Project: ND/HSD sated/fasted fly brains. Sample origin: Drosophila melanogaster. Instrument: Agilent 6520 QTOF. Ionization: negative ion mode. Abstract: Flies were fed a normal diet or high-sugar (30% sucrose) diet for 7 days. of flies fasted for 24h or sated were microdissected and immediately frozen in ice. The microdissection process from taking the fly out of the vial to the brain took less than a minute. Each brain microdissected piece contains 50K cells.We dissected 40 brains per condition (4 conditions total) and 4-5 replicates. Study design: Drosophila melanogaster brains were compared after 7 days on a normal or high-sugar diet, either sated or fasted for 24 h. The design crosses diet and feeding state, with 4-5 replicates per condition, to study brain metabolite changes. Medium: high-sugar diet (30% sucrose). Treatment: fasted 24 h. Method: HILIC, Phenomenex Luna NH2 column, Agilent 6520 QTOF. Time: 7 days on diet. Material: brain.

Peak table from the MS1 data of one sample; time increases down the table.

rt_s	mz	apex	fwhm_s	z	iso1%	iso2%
254	685.522	6.3e2	12	-	-	-
255	235.179	8.6e2	9	-	-	-
255	541.322	8.0e2	15	-	-	-
255	212.910	7.1e2	10	-	-	-
256	192.902	1.2e3	118	-	-	-
257	439.112	1.8e3	15	-	-	-
257	294.131	1.1e3	12	-	-	-
257	261.057	1.0e3	14	-	-	-
257	654.308	8.4e2	9	-	-	-
257	383.353	6.5e2	20	-	-	-
258	247.048	1.5e3	5	-	-	-
258	270.880	1.3e3	37	-	-	-
258	234.923	7.7e2	7	-	-	-
259	501.148	1.4e3	19	-	-	-
259	577.124	1.2e3	16	1	31	-
259	463.346	1.1e3	19	1	45	-
260	403.333	1.5e3	16	-	-	-
260	177.040	1.1e3	89	-	-	-
260	702.541	9.6e2	22	1	46	-
260	114.927	6.8e2	4	-	-	-
261	432.281	7.8e2	18	-	-	-
261	253.022	6.9e2	23	-	-	-
261	410.376	6.6e2	16	-	-	-
262	209.066	7.6e2	7	-	-	-
263	717.524	1.8e3	41	-	-	-
263	409.374	1.4e3	10	-	-	-
263	138.021	6.5e2	9	-	-	-
264	328.185	1.2e3	11	-	-	-
264	477.165	7.3e2	12	-	-	-
264	186.971	6.7e2	7	-	-	-
265	354.342	1.1e3	14	-	-	-
265	736.489	7.5e2	36	1	48	-
267	233.045	1.2e3	25	-	-	-
267	337.895	7.3e2	25	-	-	-
268	217.029	1.4e3	40	-	-	-
269	247.046	1.7e3	27	-	-	-
269	563.109	1.2e3	18	-	-	-
269	285.046	1.0e3	18	-	-	-
269	706.994	7.6e2	96	-	-	-
269	209.068	6.6e2	13	-	-	-
269	233.920	6.6e2	10	-	-	-
269	718.533	6.3e2	42	-	-	-
270	184.017	6.3e2	17	-	-	-
271	141.016	1.8e3	243	-	-	-
271	435.313	1.3e3	15	1	33	-
271	314.171	8.4e2	10	-	-	-
272	314.167	8.4e2	20	-	-	-
272	254.902	8.0e2	23	-	-	-
272	138.019	6.4e2	29	-	-	-
273	487.133	1.5e3	19	-	-	-
273	235.180	1.0e3	20	-	-	-
274	341.332	1.6e3	22	-	-	-
274	393.375	1.3e3	11	-	-	-
274	312.904	7.5e2	31	-	-	-
274	352.854	7.3e2	56	-	-	-
274	152.933	6.4e2	19	-	-	-
274	286.103	6.3e2	16	-	-	-
275	176.928	1.0e3	28	-	-	-
275	323.173	8.0e2	8	-	-	-
276	292.889	1.1e3	11	-	-	-
276	184.020	6.9e2	6	-	-	-
277	177.039	1.1e3	21	-	-	-
277	116.996	6.7e2	7	-	-	-
278	745.531	1.2e3	22	-	-	-
279	337.310	1.3e3	18	1	25	-
279	233.043	9.0e2	7	-	-	-
279	234.920	6.8e2	18	-	-	-
279	248.048	6.7e2	7	-	-	-
280	449.132	1.2e3	32	-	-	-
280	253.019	7.0e2	14	-	-	-
281	292.892	1.2e3	13	-	-	-
281	473.119	8.6e2	15	-	-	-
281	150.939	7.8e2	17	-	-	-
281	257.924	7.5e2	22	-	-	-
281	358.881	6.6e2	38	-	-	-
281	288.911	6.6e2	9	-	-	-
282	210.922	1.8e3	50	-	-	-
282	702.542	9.8e2	29	-	-	-
282	549.095	8.3e2	21	-	-	-
283	818.575	9.4e2	46	-	-	-
283	233.925	7.6e2	25	-	-	-
283	254.906	7.5e2	15	-	-	-
284	280.262	1.6e3	41	-	-	-
284	193.054	1.4e3	52	-	-	-
284	192.902	1.1e3	22	-	-	-
284	176.985	1.1e3	14	-	-	-
285	276.172	1.1e3	19	-	-	-
285	138.940	8.4e2	19	-	-	-
286	205.162	6.8e2	9	-	-	-
287	816.565	6.6e2	19	1	69	-
288	176.981	1.2e3	41	-	-	-
288	323.168	9.4e2	21	-	-	-
288	1016.989	6.8e2	80	-	-	-
289	407.281	7.3e2	11	-	-	-
290	286.910	1.3e3	38	-	-	-
290	298.281	8.8e2	28	-	-	-
290	261.060	7.5e2	12	-	-	-
291	292.888	1.0e3	6	-	-	-
291	233.921	7.5e2	7	-	-	-
293	199.170	8.0e2	55	-	-	-
